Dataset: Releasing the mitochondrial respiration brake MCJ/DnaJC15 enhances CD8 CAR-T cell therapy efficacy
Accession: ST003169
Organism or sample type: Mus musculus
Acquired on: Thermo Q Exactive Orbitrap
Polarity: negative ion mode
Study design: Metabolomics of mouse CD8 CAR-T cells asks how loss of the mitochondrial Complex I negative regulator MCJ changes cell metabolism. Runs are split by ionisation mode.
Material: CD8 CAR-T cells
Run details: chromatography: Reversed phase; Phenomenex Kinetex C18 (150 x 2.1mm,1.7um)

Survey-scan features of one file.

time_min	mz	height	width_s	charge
1.95	138.020	1.3e6	3	1
1.96	243.160	1.9e6	2	1
1.96	339.200	8.2e6	3	1
1.96	307.195	1.5e6	3	-
1.97	221.121	7.4e6	6	1
1.97	150.002	2.2e6	3	1
1.97	337.206	9.5e5	3	-
1.97	582.378	6.6e5	13	1
1.97	129.092	6.4e5	2	-
1.97	329.233	6.4e5	4	-
1.98	309.171	1.0e6	3	1
1.99	213.150	4.8e6	1	1
1.99	872.529	7.8e5	15	-
1.99	271.192	6.5e5	3	-
1.99	215.165	1.4e6	4	1
1.99	638.368	1.4e6	14	1
1.99	177.092	7.9e5	2	-
1.99	381.232	7.7e5	3	1
2.00	351.221	7.4e5	3	1
2.00	657.349	7.3e5	3	1
2.00	417.212	6.2e5	8	-
2.01	395.247	6.3e5	2	1
2.01	601.323	6.6e5	4	-
2.01	293.176	9.8e6	3	1
2.01	652.383	1.2e6	14	1
2.02	387.239	1.6e6	3	1
2.02	152.035	1.1e6	4	-
2.02	890.540	7.5e5	16	-
2.02	225.113	1.8e6	4	-
2.02	199.134	7.9e5	9	-
2.02	257.176	6.4e5	5	-
2.05	207.103	7.0e5	6	-
2.06	886.545	9.2e5	16	-
2.06	229.181	7.4e5	5	-
2.06	167.108	7.5e5	4	-
2.07	366.222	7.8e5	5	-
2.08	209.118	1.5e6	4	-
2.08	143.108	1.4e6	3	-
2.08	227.165	1.0e6	5	1
2.08	904.556	9.3e5	15	-
2.09	305.176	7.6e6	4	1
2.09	277.145	4.2e6	4	1
2.09	365.164	1.8e6	18	-
2.09	786.529	1.8e6	13	1
2.09	153.092	1.4e6	3	-
2.10	465.305	1.1e6	2	1
2.10	283.192	6.7e5	4	1
2.10	229.145	5.7e6	3	1
2.10	99.009	1.5e6	3	-
2.10	239.060	1.1e6	4	1
2.11	297.171	8.5e5	4	-
2.11	239.129	3.1e6	3	1
2.11	366.222	1.1e6	2	-
2.11	180.067	6.8e5	3	-
2.12	834.529	4.2e6	13	1
2.12	285.207	1.1e6	3	-
2.12	810.529	7.6e5	13	1
2.12	223.134	7.6e5	4	-
2.12	357.123	6.7e5	15	-
2.13	366.221	1.3e6	1	-
2.13	446.170	7.3e5	19	1
2.14	374.245	1.9e6	3	1
2.14	434.266	1.6e6	3	1
2.14	420.250	2.5e6	3	1
2.15	243.197	1.1e6	4	1
2.16	211.134	1.4e6	3	1
2.16	453.271	1.3e6	23	1
2.17	241.181	6.7e5	8	1
2.17	157.123	1.6e7	2	1
2.17	255.197	3.2e6	3	1
2.17	145.963	2.0e6	34	-
2.17	463.328	8.4e5	3	1
2.17	243.160	6.7e5	3	-
2.18	487.419	2.3e6	3	-
2.18	207.139	7.2e5	4	-
2.18	403.289	6.9e5	24	-
2.18	311.223	6.5e5	8	-
2.18	366.222	1.6e6	4	-
2.19	157.123	1.3e7	1	1
2.19	249.150	1.1e6	4	1
2.19	488.422	7.5e5	3	1
2.20	411.170	2.2e6	13	1
2.21	428.874	1.0e6	2	1
2.21	351.203	2.0e7	13	1
2.21	376.297	1.2e7	19	-
2.21	305.197	1.1e7	20	-
2.21	467.287	1.7e6	25	-
2.21	367.215	9.1e5	20	-
2.21	470.261	6.3e5	16	-
2.22	519.391	5.2e6	11	-
2.22	134.895	2.0e6	9	-
2.22	225.150	1.5e6	3	1
2.22	389.274	8.4e5	14	-
2.22	307.195	7.4e5	17	-
2.22	392.309	7.0e5	38	-
2.23	315.254	2.5e7	3	1
2.23	366.222	1.9e6	2	1
2.23	378.250	1.4e6	3	-
2.23	257.176	5.1e7	3	1
2.23	563.381	2.6e6	3	-
2.23	83.050	1.1e6	2	-
2.23	449.294	1.0e6	11	-
2.23	403.325	9.0e5	14	-
2.23	303.181	6.6e5	3	1
2.23	127.040	6.3e5	3	-
2.24	171.139	1.7e6	2	-
2.24	377.299	1.3e6	17	-
2.24	313.079	9.4e5	3	-
2.24	306.197	7.6e5	15	1
2.24	389.309	8.8e7	55	1
2.24	375.293	5.9e7	19	-
2.24	365.218	1.4e7	21	1
2.24	587.471	7.0e6	3	1
2.24	351.231	3.2e6	3	-
2.24	352.206	2.4e6	5	-
2.24	377.290	2.0e6	14	1
2.24	520.394	1.6e6	11	1
2.24	353.228	9.1e5	3	1
2.24	419.152	8.2e5	22	-
2.24	564.384	8.0e5	3	-
2.24	443.242	7.7e5	31	1
2.25	306.201	1.3e6	16	-
2.26	171.139	5.2e6	3	1
2.26	202.079	2.4e6	80	-
2.26	134.895	2.1e6	8	-
2.27	116.929	2.3e7	4	-
2.27	71.014	2.0e6	12	-
2.27	389.326	6.4e5	46	-
2.28	366.222	1.5e6	4	-
2.28	477.344	6.7e5	3	-
2.28	501.435	1.5e6	3	1
2.29	71.014	2.2e6	3	-
2.29	141.018	6.3e5	1	-
2.29	391.315	2.4e6	47	-
2.29	313.239	1.2e6	3	-
2.29	327.254	1.1e6	3	1
2.30	271.228	2.0e6	4	1
2.30	158.939	7.8e5	4	-
2.31	269.212	1.5e6	6	1
2.32	114.934	1.3e6	2	-
2.34	71.014	2.3e6	3	-
2.35	114.934	1.5e6	3	-
2.35	311.169	2.0e6	78	-
2.35	366.222	1.3e6	2	-
2.35	185.155	1.3e6	2	-
2.36	341.174	4.9e6	18	-
2.36	343.171	2.0e6	17	1
2.36	297.244	1.9e6	3	1
2.36	425.185	1.6e6	25	-
2.36	339.200	9.9e5	71	-
2.36	515.450	6.6e5	3	1
2.37	118.927	9.0e5	6	-
2.37	116.929	3.0e7	3	-
2.37	257.176	1.2e6	3	1
2.37	366.222	1.3e6	8	-
2.37	389.293	6.4e5	37	-
2.40	116.929	3.3e7	2	-
2.40	71.014	2.3e6	3	-
2.41	71.014	2.2e6	1	-
2.42	116.929	3.3e7	1	-
2.42	329.288	7.3e5	38	-
2.42	116.929	3.3e7	2	-
2.44	117.929	3.8e6	8	-
2.45	145.963	1.9e6	8	-
2.45	116.929	3.3e7	1	-
2.45	199.170	2.7e6	1	-
2.46	71.014	2.2e6	4	-
2.46	116.929	3.7e7	3	1
2.47	117.929	4.1e6	2	-
2.47	529.466	3.0e6	3	1
2.47	134.895	2.0e6	9	-
2.47	199.170	4.3e6	2	1
2.47	114.934	2.0e6	6	-
2.48	536.381	1.2e6	81	1
2.48	299.259	1.0e6	4	1
2.49	71.014	2.2e6	8	-
2.50	117.929	4.4e6	2	-
2.50	297.244	8.6e5	4	-
2.50	116.929	3.8e7	3	-
2.51	251.096	7.0e5	78	1
2.52	114.934	2.1e6	3	-
2.53	118.927	1.4e6	24	-
2.53	112.986	6.9e5	4	-
2.53	257.176	6.5e5	3	1
2.54	116.929	3.7e7	2	-
2.54	117.929	4.7e6	2	1
2.55	116.929	3.9e7	3	-
2.55	114.934	2.1e6	2	-
2.58	213.186	7.9e5	6	1
2.59	114.934	2.1e6	2	-
2.59	65.015	8.9e5	2	-
2.61	116.929	4.2e7	4	-
2.61	114.934	2.0e6	2	-
2.62	145.963	1.9e6	12	-
2.62	533.406	4.5e6	57	-
2.62	71.014	2.2e6	1	-
2.62	277.184	6.6e5	80	-
2.63	265.148	1.2e6	68	-
2.63	248.080	8.3e5	88	-
2.63	116.929	3.8e7	5	-
